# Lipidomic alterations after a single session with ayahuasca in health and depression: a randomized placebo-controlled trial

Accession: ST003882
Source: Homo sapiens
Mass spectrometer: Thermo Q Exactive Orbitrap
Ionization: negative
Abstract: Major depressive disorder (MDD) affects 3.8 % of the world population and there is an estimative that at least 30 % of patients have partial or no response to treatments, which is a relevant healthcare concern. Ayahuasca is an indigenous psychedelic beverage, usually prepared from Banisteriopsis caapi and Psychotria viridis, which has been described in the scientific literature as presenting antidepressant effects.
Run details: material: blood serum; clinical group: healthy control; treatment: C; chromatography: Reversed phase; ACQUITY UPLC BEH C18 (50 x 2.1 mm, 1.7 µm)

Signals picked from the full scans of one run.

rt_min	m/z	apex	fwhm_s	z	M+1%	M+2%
0.55	529.8519	1.4e5	13	-	-	-
0.55	172.9655	1.2e5	24	-	-	-
0.55	470.8280	1.0e5	31	-	-	-
0.55	155.1077	7.4e4	18	-	-	-
0.55	273.0982	6.7e4	7	-	-	-
0.55	154.9408	6.5e4	20	-	-	-
0.56	125.9000	1.7e5	15	-	-	-
0.56	489.2477	1.2e5	12	-	-	-
0.56	357.9745	8.8e4	31	-	-	-
0.56	574.8030	7.7e4	15	-	-	-
0.56	547.2602	6.9e4	10	-	-	-
0.56	364.9851	6.5e4	7	-	-	-
0.57	307.9930	3.4e5	19	-	-	-
0.57	190.8945	2.1e5	15	-	-	-
0.57	221.8004	8.9e4	20	-	-	-
0.57	183.0046	7.4e4	16	-	-	-
0.59	215.0092	1.2e5	10	-	-	-
0.59	452.0720	1.0e5	18	-	-	-
0.59	294.1791	7.8e4	26	-	-	-
0.59	182.9499	7.0e4	11	-	-	-
0.60	546.2590	2.0e5	14	-	-	-
0.60	512.8380	1.9e5	28	-	-	-
0.62	573.8047	8.6e4	26	-	-	-
0.62	116.9345	7.0e4	12	-	-	-
0.64	172.9500	1.1e5	21	-	-	-
0.64	470.2796	7.1e4	7	-	-	-
0.65	130.9921	2.7e5	13	-	-	-
0.65	223.0283	6.7e4	6	-	-	-
0.66	285.2072	7.0e4	10	-	-	-
0.67	392.8506	7.2e4	12	-	-	-
0.67	240.0591	6.7e4	6	-	-	-
0.67	345.1553	6.5e4	50	-	-	-
0.69	203.0231	7.8e4	13	-	-	-
0.72	144.0271	8.4e4	10	-	-	-
0.72	300.9118	6.9e4	9	-	-	-
0.73	126.9050	2.1e5	6	-	-	-
0.73	171.9810	1.9e5	4	-	-	-
0.73	115.0037	1.0e5	5	-	-	-
0.73	269.9010	7.0e4	4	-	-	-
0.75	140.9128	2.0e5	9	-	-	-
0.75	187.0068	1.8e5	4	-	-	-
0.75	442.2655	1.4e5	4	-	-	-
0.75	125.9000	1.3e5	18	-	-	-
0.75	290.8832	1.0e5	8	-	-	-
0.75	350.8498	9.3e4	5	-	-	-
0.75	274.8970	9.1e4	6	-	-	-
0.75	260.8732	9.0e4	4	-	-	-
0.75	230.9163	8.4e4	10	-	-	-
0.75	360.9486	8.0e4	7	-	-	-
0.75	372.8859	7.4e4	4	-	-	-
0.75	251.9811	7.0e4	4	-	-	-
0.76	282.9481	3.1e5	7	-	-	-
0.76	223.9845	2.5e5	4	-	-	-
0.76	118.9695	2.3e5	7	-	-	-
0.76	131.0349	2.0e5	5	-	-	-
0.76	117.0194	1.7e5	7	-	-	-
0.76	154.9186	8.8e4	4	-	-	-
0.76	258.9036	7.6e4	3	-	-	-
0.77	176.9006	8.7e4	4	-	-	-
0.77	192.9585	7.8e4	7	-	-	-
0.77	198.9754	6.3e4	4	-	-	-
0.78	315.1449	1.3e5	7	-	-	-
0.78	364.9509	1.3e5	8	-	-	-
0.78	146.9718	1.0e5	10	-	-	-
0.78	367.1581	1.0e5	4	-	-	-
0.78	163.0763	6.8e4	7	-	-	-
0.79	141.0609	2.3e5	21	-	-	-
0.79	445.2076	8.4e4	4	-	-	-
0.79	215.1650	7.5e4	25	-	-	-
0.81	229.1443	8.2e4	25	-	-	-
0.81	300.0093	7.0e4	13	-	-	-
0.82	418.9127	2.7e5	34	-	-	-
0.82	478.9336	1.9e5	33	-	-	-
0.82	146.9597	1.5e5	6	-	-	-
0.82	131.0713	1.0e5	28	-	-	-
0.82	284.9907	7.9e4	9	-	-	-
0.82	167.0712	6.5e4	20	-	-	-
0.83	155.1077	8.6e4	168	-	-	-
0.83	172.1060	6.9e4	44	-	-	-
0.84	616.8226	8.0e4	11	-	-	-
0.84	290.1691	6.3e4	27	-	-	-
0.86	181.0094	1.7e5	31	-	-	-
0.86	128.0046	9.5e4	41	-	-	-
0.86	147.0144	7.3e4	10	-	-	-
0.86	341.1962	7.0e4	7	-	-	-
0.87	140.9715	2.3e5	16	-	-	-
0.87	375.1785	1.8e5	4	-	-	-
0.87	146.9600	1.5e5	7	-	-	-
0.87	236.1053	1.5e5	6	-	-	-
0.87	378.1533	1.1e5	5	-	-	-
0.87	187.1339	9.7e4	66	-	-	-
0.87	452.8724	8.3e4	4	-	-	-
0.87	149.0606	7.7e4	99	-	-	-
0.87	343.1759	7.3e4	39	-	-	-
0.87	401.2177	7.3e4	16	-	-	-
0.88	144.0276	2.3e5	11	-	-	-
0.88	265.1479	1.7e5	5	-	-	-
0.88	393.1715	1.5e5	4	-	-	-
0.88	239.1286	1.4e5	16	-	-	-
0.88	269.1312	1.2e5	4	-	-	-
0.88	221.1546	1.1e5	7	-	-	-
0.88	172.9500	9.7e4	20	-	-	-
0.88	172.9656	9.5e4	4	-	-	-
0.88	243.1600	8.4e4	21	-	-	-
0.88	309.1716	8.1e4	6	-	-	-
0.89	396.1458	1.7e5	5	-	-	-
0.89	410.1617	1.6e5	5	-	-	-
0.89	654.8078	1.1e5	10	-	-	-
0.89	249.1496	6.9e4	26	-	-	-
0.89	817.5785	6.8e4	7	-	-	-
0.89	377.0033	6.3e4	18	-	-	-
0.91	336.9096	3.7e5	38	1	25	-
0.91	474.8536	2.6e5	12	1	34	-
0.91	332.8838	2.3e5	6	-	-	-
0.91	194.9398	2.0e5	41	-	-	-
0.91	435.8606	1.6e5	4	-	-	-
0.91	496.8900	1.6e5	37	-	-	-
0.91	297.0078	1.5e5	27	-	-	-
0.91	316.9241	1.4e5	13	-	-	-
0.91	407.1873	1.3e5	5	-	-	-
0.91	456.8431	1.2e5	10	-	-	-
0.91	474.9079	7.8e4	41	-	-	-
0.91	239.0957	7.4e4	9	-	-	-
0.91	300.2625	7.4e4	6	-	-	-
0.91	516.8095	7.0e4	18	-	-	-
0.91	276.9684	6.9e4	4	-	-	-
0.91	364.9287	6.9e4	16	-	-	-
0.91	235.9208	6.3e4	7	-	-	-
0.92	396.8762	1.8e5	11	-	-	-
0.92	534.8202	1.5e5	10	1	40	-
0.92	254.9065	1.4e5	10	-	-	-
0.92	327.0003	1.1e5	23	-	-	-
0.92	251.1480	7.0e4	10	-	-	-
0.92	116.9345	6.9e4	52	-	-	-
0.92	594.8406	6.6e4	5	-	-	-
0.92	392.8506	6.5e4	10	-	-	-
0.93	113.0244	8.6e4	18	-	-	-
0.93	357.1918	8.2e4	52	-	-	-
0.93	576.8306	6.7e4	11	-	-	-
0.94	179.0561	3.6e5	4	-	-	-
0.94	358.9452	2.8e5	27	-	-	-
0.94	141.0094	2.0e5	22	-	-	-
0.94	556.8566	1.7e5	27	-	-	-
0.94	146.9721	1.4e5	6	-	-	-
0.94	101.0244	8.0e4	5	-	-	-
0.94	143.0237	7.0e4	13	-	-	-
0.94	143.0349	6.8e4	7	-	-	-
0.96	141.0076	1.3e5	26	-	-	-
0.96	219.0072	7.4e4	4	-	-	-
0.97	174.0019	1.8e5	4	-	-	-
0.97	127.9965	1.1e5	60	-	-	-
0.97	345.0153	9.6e4	24	-	-	-
0.97	203.0231	8.0e4	16	-	-	-
0.98	197.9631	2.4e5	22	-	-	-
0.98	291.0075	2.0e5	9	-	-	-
0.98	469.0290	1.8e5	8	-	-	-
0.98	230.0280	1.4e5	48	-	-	-
0.98	373.0103	1.4e5	10	-	-	-
0.98	463.0122	1.4e5	10	-	-	-
0.98	440.9490	1.2e5	18	-	-	-
0.98	284.9904	1.1e5	14	-	-	-
0.98	221.0666	8.4e4	10	-	-	-
0.98	366.9932	7.7e4	4	-	-	-
0.98	431.2283	7.1e4	51	-	-	-
0.99	143.9913	2.7e5	52	-	-	-
0.99	209.0042	2.6e5	17	-	-	-
0.99	144.0276	2.1e5	6	-	-	-
0.99	263.0125	1.1e5	17	-	-	-
0.99	283.0286	9.6e4	25	-	-	-
0.99	101.9809	7.7e4	7	-	-	-
0.99	339.2901	7.7e4	49	-	-	-
0.99	301.1292	7.4e4	31	-	-	-
0.99	171.0274	6.8e4	13	-	-	-
0.99	285.1344	6.5e4	21	-	-	-
1.00	213.0557	9.6e4	5	-	-	-
1.00	182.9885	8.5e4	13	-	-	-
1.00	265.1479	7.8e4	106	-	-	-
1.00	147.9701	7.1e4	21	-	-	-
1.00	122.0248	6.4e4	11	-	-	-
1.02	276.9429	3.6e5	41	-	-	-
1.02	146.9611	1.3e5	8	-	-	-
1.02	500.9156	1.2e5	20	-	-	-
1.02	146.9179	7.8e4	25	-	-	-
1.02	362.9817	7.1e4	17	-	-	-
1.02	371.1699	6.9e4	25	-	-	-
1.02	244.0437	6.8e4	10	-	-	-
1.03	421.1866	3.4e5	4	1	33	-
1.03	375.1809	2.2e5	4	-	-	-
1.03	217.0483	8.6e4	5	-	-	-
1.03	136.0165	7.4e4	14	-	-	-
1.03	517.2049	6.3e4	4	-	-	-
1.04	297.1342	1.2e5	6	-	-	-
1.04	277.1080	1.0e5	4	-	-	-
1.04	225.0244	6.9e4	10	-	-	-
1.05	514.3241	8.9e4	4	-	-	-
1.05	357.1552	7.5e4	7	-	-	-
1.05	301.1444	7.0e4	4	-	-	-
1.07	480.1871	2.8e5	4	-	-	-
1.07	331.1762	6.4e4	63	-	-	-
1.08	146.9597	1.6e5	28	-	-	-
1.08	463.1973	1.3e5	5	-	-	-
1.08	147.0130	8.4e4	34	-	-	-
1.08	169.1233	7.0e4	18	-	-	-
1.09	148.9700	3.1e5	159	-	-	-
1.09	147.9629	1.9e5	162	-	-	-
1.09	817.5789	7.5e4	7	-	-	-
1.10	793.3807	3.5e5	5	1	43	-
1.10	418.9670	2.0e5	33	-	-	-
1.10	125.9002	1.3e5	19	-	-	-
1.10	165.0407	1.2e5	9	-	-	-
1.10	215.1651	6.9e4	4	-	-	-
1.10	537.3464	6.8e4	53	-	-	-
1.10	271.2280	6.6e4	13	-	-	-
1.10	415.2335	6.5e4	9	-	-	-
1.12	144.0276	2.1e5	7	-	-	-
1.12	796.3547	1.3e5	6	1	60	-
1.12	142.9098	1.2e5	7	-	-	-
1.12	125.0431	1.1e5	54	-	-	-
1.12	769.3351	9.2e4	6	-	-	-
1.12	146.9183	7.2e4	24	-	-	-
1.12	141.0349	6.8e4	9	-	-	-
1.13	491.2291	1.1e5	4	-	-	-
1.13	468.3072	7.3e4	47	-	-	-
1.14	255.9601	2.1e5	78	-	-	-
1.14	203.0826	1.0e5	7	-	-	-
1.14	516.8098	6.6e4	10	-	-	-
1.15	164.0717	1.0e5	12	-	-	-
1.15	127.8973	7.3e4	27	-	-	-
1.17	130.0873	2.0e5	10	-	-	-
1.17	240.9453	1.2e5	57	-	-	-
1.17	172.9650	8.7e4	16	-	-	-
1.17	139.0230	6.8e4	23	-	-	-
1.17	294.9426	6.6e4	27	-	-	-
1.18	417.1917	1.6e5	5	-	-	-
1.18	176.9836	8.3e4	49	-	-	-
1.18	396.1459	6.6e4	21	-	-	-
1.19	835.3913	1.7e5	5	1	56	-
1.20	219.1059	1.8e5	5	-	-	-
1.20	172.9500	8.6e4	17	-	-	-
1.20	197.1545	7.3e4	13	-	-	-
1.20	416.8836	6.7e4	17	-	-	-
1.20	374.9486	6.5e4	47	-	-	-
1.21	256.9578	2.0e5	55	-	-	-
1.21	259.1551	8.0e4	45	-	-	-
1.21	389.1819	6.9e4	9	-	-	-
1.23	179.0713	1.9e5	4	-	-	-
1.23	175.0975	8.0e4	43	-	-	-
1.23	221.0665	6.6e4	30	-	-	-
1.24	445.1866	2.1e5	4	-	-	-
1.24	722.3180	1.9e5	7	1	49	-
1.24	123.0564	7.5e4	9	-	-	-
1.24	403.1968	6.7e4	11	-	-	-
1.24	215.1652	6.4e4	7	-	-	-
1.25	719.3436	3.5e5	6	1	62	-
1.25	141.0628	1.7e5	12	-	-	-
1.25	695.2986	1.3e5	7	-	-	-
1.25	145.0618	7.0e4	7	-	-	-
1.29	758.0462	9.5e4	4	-	-	-
1.29	225.1131	7.7e4	56	-	-	-
1.29	333.1555	6.6e4	13	-	-	-
1.30	303.1449	7.1e4	24	-	-	-
1.31	467.3120	1.6e5	12	-	-	-
1.31	172.9656	9.3e4	11	-	-	-
1.31	449.0975	7.6e4	10	-	-	-
1.31	154.9414	7.1e4	6	-	-	-
1.34	141.0278	6.3e4	42	-	-	-
1.35	141.0117	3.8e5	13	-	-	-
1.35	145.0869	8.8e4	30	-	-	-
1.35	285.2071	7.0e4	18	-	-	-
1.35	123.0564	6.9e4	7	-	-	-
1.36	408.8790	9.4e4	13	-	-	-
1.37	270.9350	2.0e5	16	-	-	-
1.37	162.9398	1.2e5	9	-	-	-
1.39	320.9968	2.9e5	16	-	-	-
1.39	761.3546	1.9e5	6	1	49	-
1.39	146.9716	1.4e5	5	-	-	-
1.39	434.8863	8.0e4	13	-	-	-
1.39	352.8835	6.5e4	18	-	-	-
1.39	183.9055	6.5e4	10	-	-	-
1.40	402.9999	1.9e5	13	-	-	-
1.40	352.9379	1.8e5	10	-	-	-
1.40	412.9049	1.8e5	15	-	-	-
1.40	430.8606	1.5e5	17	-	-	-
1.40	415.2337	8.4e4	10	-	-	-
1.41	125.9001	1.0e5	7	-	-	-
1.41	374.9197	8.5e4	15	-	-	-
1.41	512.8635	6.8e4	13	-	-	-
1.41	127.8973	6.7e4	4	-	-	-
1.41	175.9541	6.5e4	44	-	-	-
1.42	533.2756	3.1e5	5	1	29	-
1.42	238.9939	1.6e5	13	-	-	-
1.42	142.9751	1.5e5	9	-	-	-
1.42	334.9382	6.7e4	35	-	-	-
1.42	249.1494	6.3e4	29	-	-	-
1.44	330.9016	2.2e5	21	-	-	-
1.44	144.0277	1.8e5	15	-	-	-
1.44	494.9075	8.7e4	16	-	-	-
1.44	213.1132	7.5e4	67	-	-	-
1.45	215.1651	7.9e4	16	-	-	-
1.45	410.1621	6.5e4	40	-	-	-
1.46	146.9718	1.5e5	30	-	-	-
1.47	452.8722	6.6e4	28	-	-	-
1.47	136.0165	6.3e4	13	-	-	-
1.48	141.0113	3.7e5	33	-	-	-
1.48	140.9726	1.9e5	15	-	-	-
1.48	146.9189	7.4e4	17	-	-	-
1.48	226.1449	7.0e4	11	-	-	-
1.48	147.9702	6.7e4	47	-	-	-
1.48	299.1862	6.2e4	6	-	-	-
1.50	125.8998	6.8e4	11	-	-	-
1.50	327.0004	6.4e4	14	-	-	-
1.51	146.9732	1.3e5	4	-	-	-
1.51	225.1495	6.7e4	15	-	-	-
1.52	197.1182	7.5e4	48	-	-	-
1.52	363.2024	6.9e4	5	-	-	-
1.52	211.9311	6.9e4	15	-	-	-
1.53	141.0122	3.0e5	16	-	-	-
1.53	440.9494	7.4e4	9	-	-	-
1.53	131.0614	7.0e4	24	-	-	-
1.55	469.1396	1.5e5	6	-	-	-
1.55	171.0663	8.6e4	46	-	-	-
1.56	225.1859	9.3e4	10	-	-	-
1.57	293.1245	1.6e5	5	-	-	-
1.60	172.9501	8.4e4	13	-	-	-
1.61	382.9411	6.3e4	16	-	-	-
1.62	575.2866	1.2e5	4	-	-	-
1.62	701.3324	9.5e4	3	-	-	-
1.62	147.0143	7.2e4	16	-	-	-
1.63	146.9597	1.4e5	16	-	-	-
1.63	245.1029	6.7e4	13	-	-	-
1.65	125.9001	9.6e4	13	-	-	-
1.65	403.1968	6.5e4	8	-	-	-
1.66	451.8750	8.1e4	16	-	-	-
1.67	141.0628	1.3e5	11	-	-	-
1.70	172.9497	8.7e4	5	-	-	-
1.70	315.1810	7.0e4	16	-	-	-
1.71	547.8623	6.8e4	14	-	-	-
1.72	146.9179	7.0e4	44	-	-	-
1.72	519.2401	6.6e4	16	-	-	-
1.72	337.2359	6.3e4	16	-	-	-
1.72	136.0166	6.2e4	19	-	-	-
1.73	130.9921	8.9e4	29	-	-	-
1.74	131.0350	6.8e4	21	-	-	-
1.74	251.1482	6.4e4	48	-	-	-
1.76	442.8664	8.8e4	19	-	-	-
1.77	172.9656	9.6e4	13	-	-	-
1.77	172.9499	8.9e4	10	-	-	-
1.77	221.0666	8.4e4	19	-	-	-
1.77	301.1293	6.9e4	16	-	-	-
1.77	424.8559	6.3e4	19	-	-	-
1.78	561.3067	1.9e5	4	1	28	-
1.78	389.1814	6.5e4	14	-	-	-
1.79	352.8570	7.5e4	16	-	-	-
1.79	128.0046	6.4e4	22	-	-	-
1.81	259.1187	7.4e4	123	-	-	-
1.82	283.1914	7.2e4	84	-	-	-
1.82	239.0956	6.6e4	8	-	-	-
1.83	274.8794	8.9e4	52	-	-	-
1.83	412.8738	6.9e4	23	-	-	-
1.84	365.8885	8.6e4	29	-	-	-
1.84	131.0614	7.1e4	82	-	-	-
1.87	378.0581	6.3e4	17	-	-	-
1.89	141.0118	3.7e5	27	-	-	-
1.89	358.9454	2.4e5	7	-	-	-
1.89	197.9631	2.4e5	7	-	-	-
1.89	231.9434	6.9e4	99	-	-	-
1.91	306.0267	2.1e5	7	-	-	-
1.91	141.0627	1.9e5	9	-	-	-
1.91	496.8900	1.7e5	10	-	-	-
1.91	440.9489	1.1e5	5	-	-	-
1.91	373.0103	1.1e5	5	-	-	-
1.91	141.0012	7.4e4	3	-	-	-
1.92	500.9159	7.8e4	6	-	-	-
1.92	469.0290	7.7e4	6	-	-	-
1.92	197.1182	6.4e4	21	-	-	-
1.93	144.0277	2.1e5	22	-	-	-
1.93	141.0608	2.1e5	11	-	-	-
1.93	230.0281	1.4e5	7	-	-	-
1.93	463.0125	1.1e5	6	-	-	-
1.93	139.0070	6.5e4	34	-	-	-
1.93	153.0921	6.3e4	24	-	-	-
1.94	140.9727	1.9e5	11	-	-	-
1.94	172.9500	9.2e4	10	-	-	-
1.95	141.0278	6.8e4	10	-	-	-
1.98	231.0872	6.6e4	27	-	-	-
1.99	339.2902	8.8e4	24	-	-	-
1.99	117.0557	8.5e4	101	-	-	-
1.99	176.9836	6.6e4	33	-	-	-
2.00	146.9719	1.4e5	15	-	-	-
2.00	343.1761	7.8e4	6	-	-	-
2.00	357.1917	7.1e4	46	-	-	-
2.00	419.2284	6.3e4	7	-	-	-
2.02	259.1551	7.7e4	10	-	-	-
2.03	509.8119	7.4e4	7	-	-	-
2.03	376.9436	6.6e4	72	-	-	-
2.04	125.9001	8.1e4	20	-	-	-
2.05	172.9655	9.4e4	14	-	-	-
2.05	215.1651	6.4e4	62	-	-	-
2.07	277.2172	3.5e5	6	1	25	-
2.07	142.0121	8.0e4	73	-	-	-
